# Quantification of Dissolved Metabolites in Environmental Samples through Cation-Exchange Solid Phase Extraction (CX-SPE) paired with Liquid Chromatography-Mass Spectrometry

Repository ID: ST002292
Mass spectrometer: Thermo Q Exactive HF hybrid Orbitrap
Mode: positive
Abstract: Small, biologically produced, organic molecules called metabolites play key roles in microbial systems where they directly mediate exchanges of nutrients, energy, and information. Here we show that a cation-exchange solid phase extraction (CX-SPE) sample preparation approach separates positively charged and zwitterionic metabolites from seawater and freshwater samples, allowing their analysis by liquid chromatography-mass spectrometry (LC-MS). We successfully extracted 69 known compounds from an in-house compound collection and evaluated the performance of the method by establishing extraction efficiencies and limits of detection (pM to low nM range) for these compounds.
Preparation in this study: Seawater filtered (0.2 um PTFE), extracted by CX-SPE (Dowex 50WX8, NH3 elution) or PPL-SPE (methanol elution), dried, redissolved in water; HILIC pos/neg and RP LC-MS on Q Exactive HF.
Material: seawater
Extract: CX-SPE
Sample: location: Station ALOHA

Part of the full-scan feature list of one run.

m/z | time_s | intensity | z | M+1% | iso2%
120.056 | 219 | 4.7e4 | - | - | -
313.996 | 219 | 3.7e4 | - | - | -
106.066 | 219 | 2.9e4 | - | - | -
137.071 | 219 | 2.7e4 | - | - | -
225.123 | 219 | 2.6e4 | - | - | -
680.481 | 219 | 2.5e4 | - | - | -
164.107 | 219 | 2.4e4 | - | - | -
224.100 | 219 | 2.4e4 | - | - | -
540.535 | 219 | 2.3e4 | - | - | -
230.085 | 219 | 1.8e4 | - | - | -
170.100 | 220 | 1.6e5 | - | - | -
105.045 | 220 | 1.2e5 | - | - | -
479.119 | 220 | 8.1e4 | - | - | -
292.036 | 220 | 7.7e4 | - | - | -
96.056 | 220 | 6.9e4 | - | - | -
125.079 | 220 | 6.3e4 | - | - | -
112.062 | 220 | 5.2e4 | - | - | -
97.085 | 220 | 3.7e4 | - | - | -
210.059 | 220 | 3.6e4 | - | - | -
447.161 | 220 | 3.2e4 | - | - | -
144.081 | 220 | 2.7e4 | - | - | -
108.081 | 220 | 2.4e4 | - | - | -
369.135 | 220 | 2.2e4 | - | - | -
105.070 | 220 | 1.7e4 | - | - | -
212.033 | 221 | 9.0e4 | - | - | -
324.077 | 221 | 5.6e4 | - | - | -
297.160 | 221 | 3.5e4 | - | - | -
168.066 | 221 | 2.6e4 | - | - | -
180.066 | 221 | 2.6e4 | - | - | -
211.294 | 221 | 2.4e4 | - | - | -
467.147 | 221 | 2.3e4 | - | - | -
144.928 | 221 | 2.3e4 | - | - | -
403.234 | 221 | 2.1e4 | - | - | -
280.170 | 221 | 2.1e4 | - | - | -
364.212 | 221 | 1.9e4 | - | - | -
135.044 | 221 | 1.9e4 | - | - | -
163.087 | 221 | 1.7e4 | - | - | -
258.243 | 222 | 2.2e4 | - | - | -
358.163 | 222 | 2.1e4 | - | - | -
314.180 | 222 | 2.0e4 | - | - | -
89.060 | 222 | 1.8e4 | - | - | -
154.080 | 223 | 1.3e5 | - | - | -
124.040 | 223 | 7.8e4 | - | - | -
86.097 | 223 | 2.8e4 | - | - | -
206.118 | 223 | 2.2e4 | - | - | -
117.103 | 224 | 3.2e4 | - | - | -
151.033 | 224 | 2.4e4 | - | - | -
172.091 | 225 | 1.6e5 | - | - | -
153.090 | 225 | 8.8e4 | - | - | -
126.055 | 225 | 7.7e4 | - | - | -
173.100 | 225 | 6.8e4 | - | - | -
197.983 | 225 | 3.5e4 | - | - | -
222.113 | 225 | 3.3e4 | - | - | -
150.055 | 225 | 2.9e4 | - | - | -
179.064 | 225 | 2.7e4 | - | - | -
371.327 | 225 | 2.5e4 | - | - | -
174.033 | 225 | 2.2e4 | - | - | -
103.095 | 225 | 2.1e4 | - | - | -
250.107 | 225 | 2.0e4 | - | - | -
144.138 | 226 | 3.8e4 | - | - | -
210.149 | 226 | 2.6e4 | - | - | -
75.094 | 226 | 2.5e4 | - | - | -
506.206 | 226 | 2.4e4 | - | - | -
113.060 | 226 | 2.2e4 | - | - | -
308.197 | 226 | 2.2e4 | - | - | -
235.108 | 226 | 2.2e4 | - | - | -
220.170 | 226 | 2.0e4 | - | - | -
708.512 | 227 | 2.2e4 | - | - | -
212.165 | 227 | 2.2e4 | - | - | -
150.128 | 227 | 1.9e4 | - | - | -
416.374 | 227 | 1.8e4 | - | - | -
346.118 | 228 | 9.4e4 | - | - | -
273.976 | 228 | 7.0e4 | - | - | -
315.002 | 228 | 5.7e4 | - | - | -
485.064 | 228 | 5.0e4 | - | - | -
155.087 | 228 | 3.6e4 | - | - | -
163.039 | 228 | 2.6e4 | - | - | -
108.045 | 228 | 2.2e4 | - | - | -
238.108 | 228 | 2.2e4 | - | - | -
158.081 | 229 | 2.9e4 | - | - | -
134.072 | 229 | 2.6e4 | - | - | -
337.185 | 229 | 2.4e4 | - | - | -
202.108 | 229 | 2.1e4 | - | - | -
121.076 | 229 | 2.1e4 | - | - | -
111.081 | 229 | 2.0e4 | - | - | -
106.053 | 230 | 8.7e4 | - | - | -
126.078 | 230 | 3.3e4 | - | - | -
132.056 | 230 | 1.9e4 | - | - | -
215.955 | 231 | 5.5e4 | - | - | -
206.045 | 231 | 4.3e4 | - | - | -
279.159 | 231 | 2.8e4 | - | - | -
226.122 | 231 | 2.5e4 | - | - | -
216.124 | 231 | 2.2e4 | - | - | -
136.040 | 232 | 5.5e4 | - | - | -
246.134 | 232 | 3.2e4 | - | - | -
211.000 | 232 | 2.8e4 | - | - | -
411.109 | 232 | 2.8e4 | - | - | -
154.123 | 232 | 2.2e4 | - | - | -
427.043 | 232 | 2.1e4 | - | - | -
184.097 | 232 | 2.0e4 | - | - | -
128.954 | 233 | 1.3e5 | - | - | -
154.050 | 233 | 4.2e4 | - | - | -
383.134 | 233 | 2.4e4 | - | - | -
277.155 | 233 | 2.4e4 | - | - | -
73.066 | 233 | 1.7e4 | - | - | -
111.044 | 233 | 4.1e4 | - | - | -
82.066 | 233 | 2.8e4 | - | - | -
108.056 | 233 | 1.7e4 | - | - | -
103.087 | 234 | 7.0e4 | - | - | -
266.175 | 234 | 3.4e4 | - | - | -
158.097 | 234 | 2.8e4 | - | - | -
252.196 | 234 | 2.4e4 | - | - | -
224.128 | 234 | 2.3e4 | - | - | -
403.235 | 234 | 2.0e4 | - | - | -
127.062 | 234 | 1.9e4 | - | - | -
102.055 | 235 | 5.9e4 | - | - | -
206.118 | 235 | 4.0e4 | - | - | -
366.052 | 235 | 3.6e4 | - | - | -
84.045 | 235 | 3.4e4 | - | - | -
112.095 | 235 | 3.3e4 | - | - | -
97.065 | 235 | 2.6e4 | - | - | -
280.191 | 235 | 2.2e4 | - | - | -
186.113 | 235 | 2.2e4 | - | - | -
86.097 | 235 | 2.0e4 | - | - | -
184.133 | 235 | 1.9e4 | - | - | -
284.186 | 235 | 1.7e4 | - | - | -
145.097 | 236 | 9.7e4 | - | - | -
315.301 | 236 | 6.2e4 | - | - | -
99.068 | 236 | 4.8e4 | - | - | -
244.264 | 236 | 3.0e4 | - | - | -
180.113 | 236 | 1.9e4 | - | - | -
230.248 | 237 | 9.7e4 | - | - | -
424.104 | 237 | 4.7e4 | - | - | -
91.095 | 237 | 3.3e4 | - | - | -
238.180 | 237 | 3.0e4 | - | - | -
203.151 | 237 | 2.8e4 | - | - | -
278.212 | 237 | 2.5e4 | - | - | -
200.128 | 237 | 2.4e4 | - | - | -
217.107 | 237 | 2.0e4 | - | - | -
128.071 | 238 | 7.3e4 | - | - | -
143.118 | 238 | 2.2e4 | - | - | -
467.148 | 238 | 2.2e4 | - | - | -
359.966 | 238 | 1.9e4 | - | - | -
185.129 | 238 | 1.9e4 | - | - | -
461.273 | 238 | 1.9e4 | - | - | -
190.155 | 238 | 1.7e4 | - | - | -
258.170 | 239 | 1.5e5 | - | - | -
226.122 | 239 | 2.9e4 | - | - | -
232.062 | 239 | 2.6e4 | - | - | -
163.087 | 239 | 2.2e4 | - | - | -
211.108 | 240 | 2.8e4 | - | - | -
96.058 | 240 | 2.7e4 | - | - | -
175.108 | 240 | 2.4e4 | - | - | -
120.066 | 240 | 2.0e4 | - | - | -
194.129 | 240 | 1.9e4 | - | - | -
620.944 | 240 | 1.8e4 | - | - | -
180.066 | 240 | 1.7e4 | - | - | -
127.050 | 241 | 2.6e4 | - | - | -
67.030 | 241 | 1.7e4 | - | - | -
114.055 | 242 | 2.7e4 | - | - | -
502.921 | 242 | 2.3e4 | - | - | -
223.108 | 242 | 1.8e4 | - | - | -
315.218 | 243 | 2.1e4 | - | - | -
400.993 | 243 | 2.1e4 | - | - | -
167.155 | 243 | 2.0e4 | - | - | -
157.134 | 243 | 1.7e4 | - | - | -
164.107 | 244 | 2.7e4 | - | - | -
78.956 | 244 | 2.5e4 | - | - | -
237.912 | 244 | 2.4e4 | - | - | -
461.140 | 244 | 1.9e4 | - | - | -
150.092 | 244 | 1.8e4 | - | - | -
159.999 | 244 | 1.7e4 | - | - | -
143.082 | 245 | 5.1e4 | - | - | -
475.298 | 245 | 2.7e4 | - | - | -
112.062 | 245 | 2.4e4 | - | - | -
100.087 | 245 | 2.3e4 | - | - | -
152.034 | 245 | 2.0e4 | - | - | -
416.374 | 245 | 2.0e4 | - | - | -
370.186 | 245 | 2.0e4 | - | - | -
141.102 | 245 | 1.9e4 | - | - | -
170.045 | 246 | 4.9e4 | - | - | -
110.080 | 246 | 2.2e4 | - | - | -
161.005 | 247 | 2.9e4 | - | - | -
170.027 | 247 | 2.3e4 | - | - | -
105.034 | 247 | 1.7e4 | - | - | -
209.013 | 248 | 2.2e4 | - | - | -
61.062 | 248 | 2.1e4 | - | - | -
218.212 | 248 | 1.9e4 | - | - | -
114.067 | 248 | 1.9e4 | - | - | -
288.196 | 249 | 2.4e4 | - | - | -
383.134 | 249 | 2.0e4 | - | - | -
101.108 | 249 | 1.8e4 | - | - | -
173.071 | 249 | 1.7e4 | - | - | -
405.200 | 249 | 6.0e4 | - | - | -
205.097 | 249 | 4.6e4 | - | - | -
297.181 | 249 | 3.4e4 | - | - | -
208.170 | 249 | 2.5e4 | - | - | -
211.295 | 249 | 2.4e4 | - | - | -
337.185 | 249 | 2.1e4 | - | - | -
227.286 | 249 | 2.1e4 | - | - | -
245.113 | 249 | 1.9e4 | - | - | -
257.165 | 250 | 5.9e4 | - | - | -
246.243 | 250 | 5.0e4 | - | - | -
313.144 | 250 | 2.8e4 | - | - | -
216.095 | 250 | 2.6e4 | - | - | -
403.234 | 250 | 2.5e4 | - | - | -
418.019 | 250 | 2.4e4 | - | - | -
251.055 | 250 | 2.3e4 | - | - | -
289.249 | 250 | 2.2e4 | - | - | -
371.229 | 250 | 1.8e4 | - | - | -
82.946 | 250 | 1.8e4 | - | - | -
540.536 | 250 | 1.8e4 | - | - | -
422.203 | 250 | 1.7e4 | - | - | -
304.176 | 250 | 1.7e4 | - | - | -
226.211 | 250 | 1.7e4 | - | - | -
180.113 | 250 | 1.7e4 | - | - | -
141.066 | 251 | 5.4e4 | - | - | -
182.118 | 251 | 2.5e4 | - | - | -
105.045 | 252 | 1.3e5 | - | - | -
430.020 | 252 | 3.4e4 | - | - | -
281.150 | 252 | 2.4e4 | - | - | -
502.921 | 252 | 2.2e4 | - | - | -
184.170 | 252 | 2.2e4 | - | - | -
212.900 | 252 | 2.2e4 | - | - | -
452.322 | 252 | 2.0e4 | - | - | -
153.102 | 253 | 2.8e4 | - | - | -
227.184 | 253 | 2.3e4 | - | - | -
147.984 | 253 | 1.9e4 | - | - | -
505.121 | 253 | 1.9e4 | - | - | -
500.922 | 254 | 2.2e4 | - | - | -
113.084 | 254 | 2.0e4 | - | - | -
151.033 | 255 | 2.0e4 | - | - | -
680.481 | 256 | 2.7e4 | - | - | -
113.060 | 256 | 2.2e4 | - | - | -
410.375 | 256 | 2.0e4 | - | - | -
210.185 | 256 | 1.9e4 | - | - | -
255.207 | 256 | 1.8e4 | - | - | -
179.064 | 256 | 1.8e4 | - | - | -
258.080 | 257 | 4.2e4 | - | - | -
216.124 | 257 | 2.1e4 | - | - | -
708.512 | 257 | 2.1e4 | - | - | -
146.081 | 258 | 4.5e4 | - | - | -
98.084 | 258 | 2.9e4 | - | - | -
398.126 | 258 | 2.7e4 | - | - | -
366.211 | 258 | 2.4e4 | - | - | -
344.228 | 258 | 2.3e4 | - | - | -
302.139 | 258 | 2.0e4 | - | - | -
149.060 | 258 | 1.7e4 | - | - | -
175.098 | 259 | 2.7e4 | - | - | -
150.092 | 259 | 2.3e4 | - | - | -
237.912 | 259 | 2.1e4 | - | - | -
100.087 | 259 | 1.8e4 | - | - | -
385.197 | 259 | 1.7e4 | - | - | -
147.055 | 259 | 1.7e4 | - | - | -
392.192 | 259 | 1.7e4 | - | - | -
191.018 | 259 | 1.7e4 | - | - | -
246.134 | 260 | 2.1e4 | - | - | -
474.145 | 261 | 2.3e4 | - | - | -
134.071 | 261 | 2.2e4 | - | - | -
192.066 | 262 | 3.7e4 | - | - | -
294.134 | 262 | 2.2e4 | - | - | -
167.118 | 262 | 2.1e4 | - | - | -
177.113 | 262 | 1.8e4 | - | - | -
206.118 | 262 | 1.8e4 | - | - | -
280.170 | 264 | 2.5e4 | - | - | -
286.202 | 264 | 2.1e4 | - | - | -
308.197 | 264 | 2.1e4 | - | - | -
550.709 | 264 | 2.0e4 | - | - | -
445.667 | 264 | 2.0e4 | - | - | -
194.129 | 264 | 1.9e4 | - | - | -
416.215 | 264 | 1.8e4 | - | - | -
150.055 | 264 | 1.8e4 | - | - | -
168.066 | 265 | 2.6e4 | - | - | -
391.190 | 265 | 2.5e4 | - | - | -
141.114 | 265 | 2.5e4 | - | - | -
461.139 | 265 | 2.2e4 | - | - | -
144.928 | 265 | 2.1e4 | - | - | -
122.024 | 265 | 2.0e4 | - | - | -
382.201 | 265 | 2.0e4 | - | - | -
289.176 | 265 | 1.8e4 | - | - | -
82.053 | 265 | 1.8e4 | - | - | -
416.374 | 266 | 2.1e4 | - | - | -
225.123 | 266 | 1.8e4 | - | - | -
163.076 | 267 | 3.3e4 | - | - | -
355.103 | 267 | 3.0e4 | - | - | -
178.986 | 267 | 2.6e4 | - | - | -
192.102 | 267 | 2.5e4 | - | - | -
145.097 | 267 | 2.3e4 | - | - | -
366.211 | 267 | 2.3e4 | - | - | -
161.096 | 267 | 1.9e4 | - | - | -
208.119 | 267 | 1.9e4 | - | - | -
405.054 | 268 | 7.0e4 | - | - | -
503.124 | 268 | 5.3e4 | - | - | -
126.078 | 268 | 3.2e4 | - | - | -
300.202 | 268 | 2.4e4 | - | - | -
500.922 | 268 | 1.9e4 | - | - | -
217.107 | 268 | 1.9e4 | - | - | -
245.113 | 268 | 1.9e4 | - | - | -
85.040 | 268 | 1.9e4 | - | - | -
115.051 | 268 | 1.8e4 | - | - | -
101.108 | 268 | 1.8e4 | - | - | -
392.192 | 268 | 1.7e4 | - | - | -
209.154 | 269 | 3.5e4 | - | - | -
195.113 | 269 | 3.1e4 | - | - | -
208.097 | 269 | 2.8e4 | - | - | -
198.113 | 269 | 2.8e4 | - | - | -
102.067 | 269 | 2.1e4 | - | - | -
663.454 | 269 | 1.8e4 | - | - | -
211.295 | 269 | 1.8e4 | - | - | -
153.077 | 270 | 2.0e4 | - | - | -
216.124 | 270 | 1.9e4 | - | - | -
94.053 | 270 | 1.8e4 | - | - | -
234.185 | 270 | 1.7e4 | - | - | -
152.071 | 271 | 3.5e4 | - | - | -
277.155 | 271 | 2.2e4 | - | - | -
344.229 | 271 | 1.7e4 | - | - | -
123.081 | 272 | 2.6e4 | - | - | -
110.080 | 272 | 2.4e4 | - | - | -
208.170 | 272 | 2.2e4 | - | - | -
232.062 | 272 | 2.2e4 | - | - | -
536.166 | 272 | 1.9e4 | - | - | -
251.223 | 273 | 1.7e4 | - | - | -
95.050 | 274 | 2.2e4 | - | - | -
165.139 | 274 | 2.0e4 | - | - | -
393.291 | 274 | 2.0e4 | - | - | -
88.022 | 275 | 2.1e4 | - | - | -
227.284 | 275 | 1.9e4 | - | - | -
256.059 | 276 | 4.9e4 | - | - | -
245.113 | 276 | 2.1e4 | - | - | -
236.082 | 277 | 2.9e4 | - | - | -
358.163 | 277 | 2.5e4 | - | - | -
84.045 | 277 | 2.2e4 | - | - | -
337.185 | 277 | 2.1e4 | - | - | -
101.108 | 277 | 2.1e4 | - | - | -
105.034 | 277 | 2.1e4 | - | - | -
294.033 | 278 | 3.2e4 | - | - | -
144.081 | 278 | 2.3e4 | - | - | -
219.113 | 278 | 2.2e4 | - | - | -
382.201 | 278 | 2.1e4 | - | - | -
194.129 | 278 | 2.0e4 | - | - | -
540.535 | 278 | 1.9e4 | - | - | -
143.154 | 278 | 1.9e4 | - | - | -
406.057 | 278 | 1.7e4 | - | - | -
420.121 | 279 | 7.8e4 | - | - | -
331.202 | 279 | 3.5e4 | - | - | -
405.135 | 279 | 2.9e4 | - | - | -
474.145 | 279 | 2.8e4 | - | - | -
294.134 | 279 | 2.2e4 | - | - | -
466.991 | 279 | 1.9e4 | - | - | -
209.129 | 279 | 1.9e4 | - | - | -
115.095 | 279 | 1.8e4 | - | - | -
153.102 | 280 | 2.5e4 | - | - | -
663.454 | 280 | 2.1e4 | - | - | -
207.124 | 280 | 2.1e4 | - | - | -
400.992 | 280 | 1.9e4 | - | - | -
139.098 | 280 | 2.4e4 | - | - | -
80.949 | 281 | 4.5e4 | - | - | -
314.180 | 281 | 2.2e4 | - | - | -
167.045 | 282 | 3.5e4 | - | - | -
62.983 | 283 | 1.2e5 | - | - | -
244.118 | 283 | 1.9e4 | - | - | -
86.097 | 283 | 1.7e4 | - | - | -
131.082 | 284 | 2.4e4 | - | - | -
179.064 | 284 | 2.3e4 | - | - | -
227.281 | 284 | 2.3e4 | - | - | -
251.055 | 284 | 2.0e4 | - | - | -
152.107 | 284 | 1.8e4 | - | - | -
256.264 | 284 | 1.8e4 | - | - | -
85.040 | 284 | 1.7e4 | - | - | -
384.157 | 285 | 3.8e4 | - | - | -
211.294 | 285 | 2.8e4 | - | - | -
212.901 | 285 | 2.5e4 | - | - | -
112.040 | 285 | 2.2e4 | - | - | -
301.203 | 285 | 1.7e4 | - | - | -
126.055 | 286 | 1.8e4 | - | - | -
151.033 | 287 | 1.9e4 | - | - | -
202.108 | 287 | 1.8e4 | - | - | -
195.076 | 287 | 1.8e4 | - | - | -
392.192 | 287 | 1.8e4 | - | - | -
167.155 | 287 | 1.7e4 | - | - | -
140.071 | 288 | 1.2e5 | - | - | -
166.975 | 288 | 5.1e4 | - | - | -
273.976 | 288 | 3.6e4 | - | - | -
371.229 | 288 | 2.5e4 | - | - | -
120.066 | 288 | 2.4e4 | - | - | -
224.092 | 288 | 2.3e4 | - | - | -
121.076 | 288 | 2.2e4 | - | - | -
161.096 | 288 | 2.0e4 | - | - | -
540.535 | 288 | 2.0e4 | - | - | -
245.150 | 288 | 1.7e4 | - | - | -
122.060 | 289 | 4.3e4 | - | - | -
346.118 | 289 | 2.7e4 | - | - | -
216.124 | 289 | 2.3e4 | - | - | -
104.107 | 289 | 2.3e4 | - | - | -
120.056 | 289 | 2.2e4 | - | - | -
153.077 | 289 | 1.7e4 | - | - | -
255.207 | 289 | 1.7e4 | - | - | -
277.155 | 290 | 2.1e4 | - | - | -
189.020 | 291 | 2.7e4 | - | - | -
512.504 | 291 | 2.2e4 | - | - | -
